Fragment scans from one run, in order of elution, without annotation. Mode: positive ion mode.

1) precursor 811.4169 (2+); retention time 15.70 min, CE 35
736.9402:100 680.5115:34 1165.5762:16 788.3367:13 666.2283:13 679.9024:12 722.7787:9 1222.4934:7 793.7202:7 1066.4348:7 789.0307:6 728.1494:6 1164.4954:6 667.0049:5 681.4103:5 802.0969:4 995.4033:3

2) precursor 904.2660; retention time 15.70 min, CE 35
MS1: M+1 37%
742.0504:100 308.0648:48 580.0109:10 273.1858:9 612.8877:9 470.2065:8 774.9454:6 435.0345:5

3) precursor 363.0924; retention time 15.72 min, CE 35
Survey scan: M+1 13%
327.0172:100 115.0568:86 230.9581:80 344.9642:35 213.0707:19 127.0160:15 109.1340:7 249.0081:6

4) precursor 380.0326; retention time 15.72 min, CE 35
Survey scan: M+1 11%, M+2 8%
312.0025:100

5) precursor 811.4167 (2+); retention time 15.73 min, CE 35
736.7669:100 680.2000:50 737.4752:36 788.4831:27 680.9529:19 1165.5695:17 666.2057:13 722.7935:13 1164.7170:11 1066.4443:9 794.0175:7 1222.4840:7 666.9550:6 1166.6239:5 728.0668:4 995.4761:4 793.3215:4 1065.4163:4

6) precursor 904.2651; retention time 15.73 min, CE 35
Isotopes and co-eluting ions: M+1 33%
742.0089:100 308.1229:52 580.0098:11 273.1463:11 613.0302:7 470.1982:6 775.0146:6 435.0021:6 341.2389:4

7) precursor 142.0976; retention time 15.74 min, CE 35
98.0314:100 124.0411:75 114.0112:20 124.9788:19 96.0609:14 132.9409:13 83.0394:5 85.9622:4 96.9757:4

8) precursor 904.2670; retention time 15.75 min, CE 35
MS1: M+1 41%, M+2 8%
742.0522:100 308.1761:46 580.0087:11 273.0982:10 470.0934:8 612.9389:7 435.0393:5 774.9539:4

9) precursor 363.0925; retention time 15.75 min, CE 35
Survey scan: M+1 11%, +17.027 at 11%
230.9588:100 327.0039:94 115.0930:88 344.9652:38 213.0128:22 127.1299:16 249.1025:6 109.0616:4 145.0261:3

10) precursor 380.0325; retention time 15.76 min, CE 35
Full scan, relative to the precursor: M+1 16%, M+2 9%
311.9452:100

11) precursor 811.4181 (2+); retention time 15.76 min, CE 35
736.9277:100 680.3339:60 788.4892:21 1165.4961:15 722.9438:11 666.5855:10 1164.4216:7 1222.5083:7 793.6835:7 1066.4585:6 723.5977:5 1166.5114:5 738.0765:5 728.4842:4 1065.4568:4 995.5417:3 1221.5730:3

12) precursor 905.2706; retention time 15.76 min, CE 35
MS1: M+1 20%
743.0428:100 308.1176:56 742.1814:33 309.1956:20 775.9214:9 581.0957:8 580.0128:8 613.9764:8 273.0154:7 274.1174:7 471.0534:5 435.0215:5 435.9985:5 470.1098:5 869.1720:4 612.9774:4 668.0574:4 341.2216:3

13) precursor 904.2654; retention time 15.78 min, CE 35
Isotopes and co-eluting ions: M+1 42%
742.1170:100 308.1296:56 613.0355:12 580.0030:12 273.1719:9 470.1938:8 435.1671:5 775.0179:5 341.1105:4

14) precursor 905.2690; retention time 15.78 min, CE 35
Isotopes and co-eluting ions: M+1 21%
743.0512:100 308.1132:45 742.1608:26 309.1525:22 614.0238:9 273.0730:7 581.0379:6 776.0222:6 470.2376:6 580.0804:5 274.1286:5 613.3118:4 887.2042:4 830.0475:3 471.2567:3

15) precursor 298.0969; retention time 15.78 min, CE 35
136.0909:100 253.1200:8 163.1180:6

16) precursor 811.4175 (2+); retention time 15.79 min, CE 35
736.7777:100 680.2516:56 737.4487:38 788.5065:20 1165.5526:19 666.3129:18 722.9196:17 681.1014:14 793.5554:12 1222.5261:10 1066.4788:9 728.0034:7 1164.4502:7 1166.5452:7 802.1468:5 666.9968:5 995.4934:4 1065.3840:4

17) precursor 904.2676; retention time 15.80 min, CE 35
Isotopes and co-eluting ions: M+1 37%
742.0062:100 308.1697:49 580.0665:12 612.9927:10 273.1740:9 435.1329:6 469.9738:6 775.1334:5

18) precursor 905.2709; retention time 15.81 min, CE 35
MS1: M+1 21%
743.1021:100 308.1178:50 742.0762:26 309.1242:15 581.1546:11 470.0709:8 613.8514:8 273.0916:6 580.1297:5 775.7014:5 274.1357:4 471.1236:4 341.2222:3

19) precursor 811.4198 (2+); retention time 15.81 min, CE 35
736.7358:100 680.2309:45 737.4681:34 788.5988:24 680.9838:22 1165.6414:22 722.9346:21 666.1993:15 1222.5208:9 793.5599:9 1066.5342:8 1164.6487:8 1166.6343:7 802.2299:5 1065.4705:5 995.4136:4 994.3970:4 728.1041:4

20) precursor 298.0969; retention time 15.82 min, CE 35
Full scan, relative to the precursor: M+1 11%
136.0644:100 253.1349:8 163.0494:6

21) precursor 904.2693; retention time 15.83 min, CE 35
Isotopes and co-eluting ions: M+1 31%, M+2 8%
741.9717:100 308.0638:50 580.0607:12 273.1902:11 612.9134:9 470.1901:7 434.9197:6 774.9402:5 341.2328:3

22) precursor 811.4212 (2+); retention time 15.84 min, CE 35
736.9080:100 680.3894:43 788.5459:23 723.0013:16 1165.6248:12 1164.7144:9 666.5992:8 1222.4877:7 1066.5134:6 793.8571:6 1166.6040:4 737.9921:4 995.4279:4 681.3587:4 665.7393:3

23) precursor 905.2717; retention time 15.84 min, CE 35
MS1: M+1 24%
742.9972:100 308.0790:53 742.1525:24 309.1477:19 580.9979:14 273.1941:10 613.9780:8 580.1821:6 776.0626:6 274.1767:5 470.1607:5 435.2673:5 830.1881:4 340.9747:3

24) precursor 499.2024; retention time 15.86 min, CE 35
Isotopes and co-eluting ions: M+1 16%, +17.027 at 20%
337.1920:100 313.2888:30 175.0170:30 477.3087:27 480.9831:26 301.0750:21 481.8181:21 418.0688:20 411.2552:20 463.1573:16 330.8692:15 476.1843:15 202.9719:10 449.8351:10 302.0831:10 369.2200:10 319.2429:9 338.1624:8

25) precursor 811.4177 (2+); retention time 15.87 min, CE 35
737.0473:100 680.2459:46 1165.5266:20 788.5350:19 736.4001:17 722.8399:15 680.9659:13 793.7245:11 666.5817:10 1222.6385:9 1164.5135:6 1166.4634:5 1066.5466:5 728.1944:5 665.8495:4 802.1450:4 1221.5808:4 723.5261:3

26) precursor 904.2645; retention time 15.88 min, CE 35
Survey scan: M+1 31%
742.0921:100 308.0898:96 273.0677:21 579.9178:12 775.0030:10 613.0115:10 434.8831:9 470.0104:8 829.1784:7

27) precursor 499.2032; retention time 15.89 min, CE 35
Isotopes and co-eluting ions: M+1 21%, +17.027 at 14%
337.1934:100 481.2167:83 313.2280:62 411.3018:39 418.0094:38 187.0832:37 442.5192:34 203.1683:22 454.3956:22 463.5118:22 328.0610:19 440.1731:17 245.1289:14 426.1487:13 435.0376:13 490.1136:12 183.0759:12 336.1052:11

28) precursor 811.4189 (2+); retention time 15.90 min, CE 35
736.7764:100 680.2809:48 737.4933:42 1165.5741:20 681.0020:19 788.3025:18 722.9968:15 666.2078:15 793.6241:12 1222.5291:11 1164.5214:9 788.9860:9 1066.5173:7 1166.6034:6 666.9457:5 1221.5916:5 794.4966:5 728.5445:4

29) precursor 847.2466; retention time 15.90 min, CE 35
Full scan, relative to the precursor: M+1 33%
685.0601:100 251.1069:24 273.2031:15 522.9865:12 434.9579:6 413.1008:5 828.9722:4

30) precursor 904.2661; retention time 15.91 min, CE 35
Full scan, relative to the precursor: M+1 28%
308.1042:100 741.9694:63 273.2080:26 774.8884:11 579.9371:7 829.2021:7 612.9105:7 434.9665:4 886.0703:4 470.0837:4 341.0722:3

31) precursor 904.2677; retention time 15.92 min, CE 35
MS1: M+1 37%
308.1900:100 742.0987:75 273.1766:35 774.8697:13 612.9885:11 580.0850:10 829.2299:9 434.9104:7 667.2029:3

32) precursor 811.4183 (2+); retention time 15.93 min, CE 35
736.9340:100 680.2757:41 788.4710:20 722.9669:13 1165.5046:13 681.1072:10 666.1912:8 793.6392:8 1066.4799:7 1164.5220:7 1222.4901:5 1166.3906:5 737.9581:5 802.1180:4 1065.3630:3

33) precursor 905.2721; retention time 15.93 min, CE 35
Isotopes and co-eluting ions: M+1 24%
308.0609:100 743.0499:77 309.1740:48 273.0807:31 742.2393:24 274.2538:19 776.0705:17 581.0867:8 830.2428:8 613.9465:8 887.1392:5 435.0319:5 435.9937:5 775.2006:4 612.9056:4 580.0244:4 291.2489:3

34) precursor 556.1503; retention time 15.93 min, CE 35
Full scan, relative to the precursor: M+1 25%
435.0739:100 417.0507:13 297.1254:6 399.0780:5 339.1616:4 315.1437:3

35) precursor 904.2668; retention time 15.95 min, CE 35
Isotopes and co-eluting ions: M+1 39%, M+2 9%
308.1236:100 742.0399:57 273.1271:30 774.9866:9 580.0823:8 434.9211:7 829.1706:6 612.8704:5

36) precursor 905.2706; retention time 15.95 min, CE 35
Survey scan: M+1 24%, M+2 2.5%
308.0662:100 743.0190:69 309.1613:55 273.1035:31 775.9845:21 742.1562:20 274.1554:15 830.2538:12 581.0862:10 614.0662:8 436.0486:5 435.1515:4

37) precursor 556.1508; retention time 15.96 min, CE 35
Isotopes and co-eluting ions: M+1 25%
435.0793:100 417.0425:12 399.0159:6 297.0891:5 339.0881:4 315.1527:3

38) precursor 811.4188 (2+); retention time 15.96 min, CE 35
736.7921:100 680.2125:51 737.4843:33 788.4680:24 1165.5403:20 722.8214:15 680.9933:15 666.2108:14 793.5972:10 1164.5056:10 1222.5852:8 1066.4875:8 1166.4258:6 667.0021:5 728.3242:5 995.4274:4 723.4694:4

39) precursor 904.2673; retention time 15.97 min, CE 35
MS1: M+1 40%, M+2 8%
308.1398:100 742.0207:66 273.0975:25 774.9911:18 829.2354:8 435.0413:7 612.8947:6 579.8940:6 470.1400:3 574.0305:3

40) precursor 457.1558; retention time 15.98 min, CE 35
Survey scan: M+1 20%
439.0778:100 421.0641:86 379.1274:55 325.2066:50 268.1899:38 294.9166:36 408.9225:30 403.1362:24 448.5483:18 327.3915:17 336.2045:14 365.1674:14 342.9062:13 385.1285:13 283.1490:11 342.2276:11 440.2895:11 391.0895:9

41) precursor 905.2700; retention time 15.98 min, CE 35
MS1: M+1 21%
308.1224:100 743.1138:82 309.1264:50 742.1071:29 273.0460:24 274.1798:16 581.0872:11 613.9817:10 775.9500:9 830.1835:6 775.0367:6 579.8755:6 434.9681:5 613.1036:5 887.2060:4 597.7349:3

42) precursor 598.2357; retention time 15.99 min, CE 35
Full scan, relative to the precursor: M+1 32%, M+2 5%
325.0125:100 295.0397:98 456.8519:33 259.0394:14 288.9123:11 271.0650:8 456.0671:7 580.1034:6 420.6696:4 535.9022:4 241.2625:3

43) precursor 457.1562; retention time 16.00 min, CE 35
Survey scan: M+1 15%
268.0972:100 438.9672:89 420.8837:48 295.0440:47 440.1757:36 379.1381:32 337.1956:23 448.1528:23 422.2894:23 325.1506:22 190.0509:20 360.0672:18 342.0676:15 380.7608:15 343.0853:14 336.2059:14 392.6940:14 229.1535:13

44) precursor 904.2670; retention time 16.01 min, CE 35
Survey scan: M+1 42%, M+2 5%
742.1222:100 308.2243:82 273.1862:26 580.0510:23 775.0295:11 613.1243:9 574.1506:8 435.1061:6 470.1528:5 829.0489:3

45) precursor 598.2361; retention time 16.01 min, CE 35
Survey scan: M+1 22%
325.0343:100 295.0278:92 456.6945:50 288.7116:12 259.0028:11 240.8023:7 580.1348:7 535.7606:6 270.9762:5 435.1556:5 420.9734:5 535.1238:4 256.2939:3 454.4642:3

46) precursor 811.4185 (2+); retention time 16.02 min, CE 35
736.7812:100 680.2678:46 737.4638:39 788.5572:22 1165.5645:19 680.9625:17 722.8229:13 666.2296:12 793.9462:10 1066.4897:9 1164.5032:8 1222.5198:7 727.9531:7 1166.6434:6 995.4940:4 1065.5007:4 801.9538:4 994.3539:4

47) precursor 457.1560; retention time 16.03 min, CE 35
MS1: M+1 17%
268.1412:100 439.0996:37 295.1034:15 440.3399:14 421.2194:11 325.0051:11 402.9367:9 396.7823:8 342.0017:8 190.0810:7 263.9648:7 447.9310:6 379.2001:6 435.3822:5 412.4657:5 280.9239:4 258.9396:4 386.3507:4

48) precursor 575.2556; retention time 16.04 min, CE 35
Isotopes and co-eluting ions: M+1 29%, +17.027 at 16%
557.1410:100 566.4521:39 565.8497:35 500.1360:34 461.2604:30 413.1166:27 439.3219:26 563.8624:22 545.7867:20 399.1003:19 496.8833:19 509.7543:18 547.0346:18 427.7658:18 558.1722:17 551.9062:17 407.0861:16 519.2671:16

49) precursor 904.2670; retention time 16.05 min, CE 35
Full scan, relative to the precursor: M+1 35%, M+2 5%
741.9561:100 308.1648:77 580.0027:21 273.2317:17 612.9573:10 775.0078:8 470.1166:6 829.0770:5 574.0682:5 435.0972:4 450.9120:4 434.2194:3

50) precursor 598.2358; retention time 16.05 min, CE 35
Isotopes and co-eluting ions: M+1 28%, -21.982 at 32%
324.9308:100 295.0087:75 456.8386:40 258.9908:14 536.6394:14 516.7350:11 535.5502:11 579.7784:11 420.9024:10 435.2413:10 436.1178:9 241.1197:9 273.1466:8 438.7706:6 483.3550:6 271.0776:6 288.7383:5 528.0775:4

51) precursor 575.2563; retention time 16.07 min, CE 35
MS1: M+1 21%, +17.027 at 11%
566.0214:100 557.2264:56 407.3680:30 228.0788:23 461.4570:21 406.4365:20 379.1495:19 499.9860:17 512.5934:16 529.3655:16 413.2188:15 566.7935:14 531.3587:13 363.3884:12 524.8193:10 412.1762:10 398.1373:10 300.2711:8

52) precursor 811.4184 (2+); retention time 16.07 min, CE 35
736.7823:100 680.2686:52 737.4855:35 788.5355:26 1165.5830:16 681.0543:14 666.5815:14 723.1158:14 793.6805:11 1066.4233:10 1164.6134:9 1222.5702:8 728.0838:7 1166.5621:7 665.8063:5 722.5062:5 1065.4722:4 1221.6180:4

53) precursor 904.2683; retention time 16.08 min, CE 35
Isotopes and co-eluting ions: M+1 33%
308.0596:100 742.0116:84 273.1154:24 580.0612:18 613.0700:11 774.8983:10 829.0794:7 434.8862:6 470.1603:6 574.2039:5

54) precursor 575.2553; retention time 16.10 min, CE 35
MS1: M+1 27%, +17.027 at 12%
565.7519:100 566.4600:82 557.2859:77 407.2053:63 412.9946:60 500.2159:57 228.1467:36 200.2538:33 558.1611:29 411.4122:28 523.7830:25 533.1271:23 515.1700:23 531.2032:22 445.4415:22 217.1997:20 521.3525:17 529.0992:17

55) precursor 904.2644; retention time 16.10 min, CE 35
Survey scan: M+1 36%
308.1470:100 742.0270:81 273.1317:29 775.0461:12 434.9236:8 580.2315:8 612.9882:8 829.1996:7 596.9451:3 574.1296:3

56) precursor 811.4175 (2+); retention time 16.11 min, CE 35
736.7996:100 680.5731:61 737.4763:37 679.9121:20 788.2888:20 666.2615:18 1165.5099:18 723.1622:14 793.6468:12 1164.5270:11 1222.5975:10 1066.5184:7 788.9066:7 1166.4805:6 1221.5284:4 728.1215:4 995.4641:4 1065.4039:3

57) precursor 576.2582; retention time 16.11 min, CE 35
558.2047:100 407.0861:44 559.0859:42 414.2343:37 566.7949:36 286.0190:36 532.0317:35 461.9675:34 446.9646:30 485.8861:29 540.2222:28 471.1062:25 398.1847:25 395.1957:25 530.0992:25 170.2190:24 224.9328:24 499.3124:23

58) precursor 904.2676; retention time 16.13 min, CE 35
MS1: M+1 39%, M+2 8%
308.0605:100 742.1003:78 273.0929:26 774.9839:14 580.0373:9 829.1605:9 435.0174:7 613.0158:5 291.2416:4

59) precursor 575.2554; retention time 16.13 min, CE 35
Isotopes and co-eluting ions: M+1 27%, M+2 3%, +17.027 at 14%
499.9011:100 557.0468:91 216.1449:42 563.9114:41 411.0018:37 566.1090:35 300.1614:34 407.1719:34 525.3836:33 354.2012:33 413.8128:32 552.3608:31 428.6567:27 445.9725:27 298.3560:23 482.0642:20 461.8632:19 336.1223:19

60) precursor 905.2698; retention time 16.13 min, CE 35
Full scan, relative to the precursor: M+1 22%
308.1479:100 743.1088:74 309.1111:38 273.1465:23 830.2146:17 742.1451:16 274.2103:15 580.9783:10 775.9984:8 613.9618:7 579.8771:5 434.9821:5 290.1002:4 829.3353:4 413.2365:4 470.2850:4 435.8474:4 887.3658:3

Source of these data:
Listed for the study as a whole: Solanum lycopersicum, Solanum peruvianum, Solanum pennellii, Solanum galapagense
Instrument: LTQ-FT (Thermo Fisher Scientific)
Run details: cultivar: LA1589; organism: Solanum pimpinellifolium; tissue: fruit
Study: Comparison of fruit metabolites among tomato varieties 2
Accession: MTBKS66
